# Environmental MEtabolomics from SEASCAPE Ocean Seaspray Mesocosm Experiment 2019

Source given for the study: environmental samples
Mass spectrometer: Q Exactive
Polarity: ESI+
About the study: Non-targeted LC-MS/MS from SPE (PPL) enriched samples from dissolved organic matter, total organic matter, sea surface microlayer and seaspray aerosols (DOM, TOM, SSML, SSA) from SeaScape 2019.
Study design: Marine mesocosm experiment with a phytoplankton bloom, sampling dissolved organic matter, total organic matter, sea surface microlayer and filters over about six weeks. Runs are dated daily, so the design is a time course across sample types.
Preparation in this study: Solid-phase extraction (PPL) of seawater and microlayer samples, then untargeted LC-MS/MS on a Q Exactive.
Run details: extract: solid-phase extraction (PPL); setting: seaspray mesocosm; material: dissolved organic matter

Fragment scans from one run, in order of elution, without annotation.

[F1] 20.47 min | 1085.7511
> 15 %: 1085.7532 | ≤ 15 %: 50.9538, 78.8931, 86.8668, 89.9169, 127.0637, 139.0787, 147.1174, 153.0716, 162.9467, 163.9644, 230.8232, 240.7628, 272.0786, 438.4335, 534.2266, 792.9091, 960.9401, 1007.8450

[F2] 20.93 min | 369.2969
> 15 %: 369.2975 | ≤ 15 %: 368.4253, 369.4280

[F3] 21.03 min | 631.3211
> 15 %: 489.3178, 551.3540 | ≤ 15 %: 323.0875, 367.1131, 498.9368, 525.2584, 531.5112, 533.3397, 613.3109, 631.3118

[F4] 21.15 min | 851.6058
> 15 %: 851.6046 | ≤ 15 %: 97.1186, 109.6740, 771.4783

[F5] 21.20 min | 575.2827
> 15 %: 455.3342, 575.2833 | ≤ 15 %: 109.1012, 123.1160, 142.9383, 322.0390, 456.3380, 462.3347, 495.3280, 519.3078

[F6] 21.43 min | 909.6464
> 15 %: 909.6471 | ≤ 15 %: 239.1066, 374.0228, 389.2567, 458.7771, 500.8563, 592.3483, 873.2840

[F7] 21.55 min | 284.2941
> 15 %: 284.2951, 284.3312 | ≤ 15 %: 283.0538, 284.0579, 284.1180

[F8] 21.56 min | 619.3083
> 15 %: 499.3593, 619.3078 | ≤ 15 %: 109.1016, 127.0752, 137.0965, 141.9326, 177.0915, 193.9725, 268.1458, 283.1691, 309.1258, 309.3257, 311.1640, 392.4205, 491.0046, 500.3620, 521.3677, 539.3534

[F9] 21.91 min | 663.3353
> 15 %: 543.3864, 663.3346 | ≤ 15 %: 51.9877, 54.9477, 70.9855, 102.9446, 126.8703, 143.0163, 147.0095, 163.1102, 165.0588, 309.1275, 337.7881, 373.6672, 439.2069, 448.4608, 544.3869, 583.3735

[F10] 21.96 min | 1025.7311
> 15 %: 1025.7316 | ≤ 15 %: 60.0236, 62.0420, 94.0726, 114.1176, 181.2171, 185.8708, 190.1988, 220.7554, 372.9361, 398.1143, 398.8554, 856.2223, 876.7466

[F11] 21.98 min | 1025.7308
> 15 %: 1025.7291 | ≤ 15 %: 78.1007, 79.9006, 89.9043, 95.9019, 96.9638, 100.9818, 161.9602, 182.0252, 273.9343, 346.8056, 364.1642, 370.1608, 446.3461, 523.0609, 602.1651, 634.5557, 635.6773, 636.2979, 730.7870, 896.0972, 929.0964

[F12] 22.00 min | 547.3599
> 15 %: 547.3569 | ≤ 15 %: 66.0145, 81.0371, 126.9542, 180.9525, 218.7659, 247.2791, 336.3732, 338.2563, 341.2097, 362.7222, 362.7581, 433.2398, 446.2096, 460.2227, 461.2339, 473.2327, 473.3198, 491.3092, 519.2752

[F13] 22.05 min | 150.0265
> 15 %: 150.0265 | ≤ 15 %: 66.0413, 94.0360, 112.0465, 121.0280, 122.0315

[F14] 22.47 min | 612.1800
> 15 %: 91.0570, 114.0730, 167.0552, 239.0946, 241.0909, 268.9778, 270.9757, 285.0092, 286.0099, 287.0088, 299.0616, 300.0619, 301.0589, 303.0199, 305.0175, 355.0693, 356.0698, 357.0670, 420.9926 | ≤ 15 %: 149.0447, 240.0957, 346.9740

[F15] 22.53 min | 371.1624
> 15 %: 371.1633 | ≤ 15 %: 56.0323, 89.0591, 117.9908, 126.9876, 143.8917, 200.8828, 296.7218, 346.4203, 361.3388, 364.2331

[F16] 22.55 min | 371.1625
> 15 %: 371.1637 | ≤ 15 %: 73.9531, 82.9894, 91.0571, 115.8764, 133.0852, 145.8956, 147.8972, 233.9126, 258.9397, 329.1920

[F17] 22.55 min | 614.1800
> 15 %: 91.0571, 93.0536, 114.0732, 167.0547, 169.0520, 239.0943, 240.0947, 241.0905, 270.9753, 285.0086, 287.0072, 299.0608, 301.0583, 302.0587, 303.0555, 305.0182, 346.9716, 357.0687, 359.0643, 422.9901 | ≤ 15 %: 149.0441, 286.0081

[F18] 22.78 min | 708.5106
> 15 %: 439.2026, 495.2653, 551.3271 | ≤ 15 %: 383.1407

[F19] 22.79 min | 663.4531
> 15 %: 383.1399, 439.2026, 495.2650 | ≤ 15 %: 327.0772, 551.3256

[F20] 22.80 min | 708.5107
> 15 %: 439.2038, 495.2651, 551.3279 | ≤ 15 %: 236.1486, 472.3615

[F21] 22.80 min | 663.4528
> 15 %: 383.1406, 439.2030, 495.2657 | ≤ 15 %: 440.2056, 496.2687, 551.3282

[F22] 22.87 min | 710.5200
> 15 %: 440.2053, 441.2095, 495.2628, 496.2682, 497.2712, 553.3348 | ≤ 15 %: 384.1421, 439.2015, 552.3300, 661.3975

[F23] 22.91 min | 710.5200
> 15 %: 440.2048, 441.2087, 495.2663, 496.2682, 497.2713, 552.3308, 553.3331 | ≤ 15 %: 227.1989, 238.0849, 384.1412, 439.2013, 559.3192

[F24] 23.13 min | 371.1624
> 15 %: 371.1620 | ≤ 15 %: 70.0101, 73.8957, 89.0589, 110.9821, 183.9316, 264.9422, 266.7159, 269.9468, 294.0466, 329.1922

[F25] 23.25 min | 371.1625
> 15 %: 371.1631 | ≤ 15 %: 71.9752, 81.0438, 92.9656, 171.9831, 174.9840, 215.0913, 239.0751, 329.1943, 364.8634

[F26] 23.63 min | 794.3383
> 15 %: 152.0621, 153.0697, 167.0853, 288.9659, 345.0080, 346.9890, 405.0110, 421.0403, 423.0199, 441.0305, 463.0866 | ≤ 15 %: 106.8522, 268.9769, 286.9872, 330.9880, 341.1070, 363.0168, 364.9969, 369.0435, 387.0536, 439.0526, 459.0385

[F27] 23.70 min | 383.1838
> 15 %: 142.9384, 383.1835 | ≤ 15 %: 160.9481, 303.2259

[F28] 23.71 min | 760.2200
> 15 %: 91.0572, 114.0735, 149.0448, 167.0555, 225.0424, 239.0953, 299.0616, 300.0613, 301.0599, 344.9751, 346.9744, 359.0289, 360.0270, 361.0277 | ≤ 15 %: 168.0566, 169.0523, 226.0435, 227.0409, 240.0941, 241.0926, 281.0513, 345.9777

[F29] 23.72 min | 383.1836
> 15 %: 142.9384, 383.1837 | ≤ 15 %: 160.9492, 303.2280

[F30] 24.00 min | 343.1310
> 15 %: 343.1323 | ≤ 15 %: 52.9336, 214.9370, 236.8629, 299.1997, 333.2019

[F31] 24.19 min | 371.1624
> 15 %: 371.1634 | ≤ 15 %: 53.9114, 67.9448, 89.0593, 93.0708, 93.9578, 107.1447, 301.6988, 329.1928

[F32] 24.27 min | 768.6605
> 15 %: 126.0548, 376.3207 | ≤ 15 %: 107.8430, 136.1488, 167.9656, 183.1033, 358.3083, 634.6037, 712.0784, 753.2000, 753.3259, 768.6583

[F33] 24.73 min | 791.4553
> 15 %: 671.5053, 791.4511 | ≤ 15 %: 471.2334, 599.4465

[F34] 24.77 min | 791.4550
> 15 %: 599.4470, 671.5049, 791.4500 | ≤ 15 %: 471.2337

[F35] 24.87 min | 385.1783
> 15 %: 385.1779 | ≤ 15 %: 51.9470, 59.0621, 84.0189, 93.0854, 120.9642, 162.9625, 181.9793, 311.9515, 319.9279, 324.3249, 374.6779

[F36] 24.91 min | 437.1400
> 15 %: 116.9718, 191.0362, 203.0364, 205.0518, 207.0311, 217.0524, 221.0469, 222.0544, 231.0680, 232.0761, 233.0833, 246.0909, 247.0988, 260.1067, 273.1144, 311.1512, 329.1610, 334.1670, 414.1232, 432.1338 | ≤ 15 %: 219.0675, 274.1236

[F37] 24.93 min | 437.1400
> 15 %: 116.9718, 191.0364, 203.0368, 205.0520, 207.0314, 217.0520, 219.0673, 221.0468, 232.0759, 233.0833, 246.0911, 247.0989, 249.0776, 260.1071, 273.1158, 274.1232, 311.1516, 329.1615, 334.1674, 409.1188, 414.1240, 432.1342

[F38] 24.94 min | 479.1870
> 15 %: 191.0366, 203.0369, 205.0515, 207.0319, 246.0913, 247.1001, 260.1064, 261.1153, 274.1219, 282.9941, 286.9881, 288.1368, 301.0030, 316.1701, 327.0556, 451.1663, 474.1834 | ≤ 15 %: 219.0674, 259.0992, 287.1290, 297.0086, 315.1587

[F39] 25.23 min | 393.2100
> 15 %: 393.2086 | ≤ 15 %: 53.9153, 60.0521, 65.9903, 87.0144, 92.8956, 95.0098, 99.0961, 149.0231, 150.0264, 151.0289, 251.8888, 258.3091, 259.7867, 292.0747, 372.2727
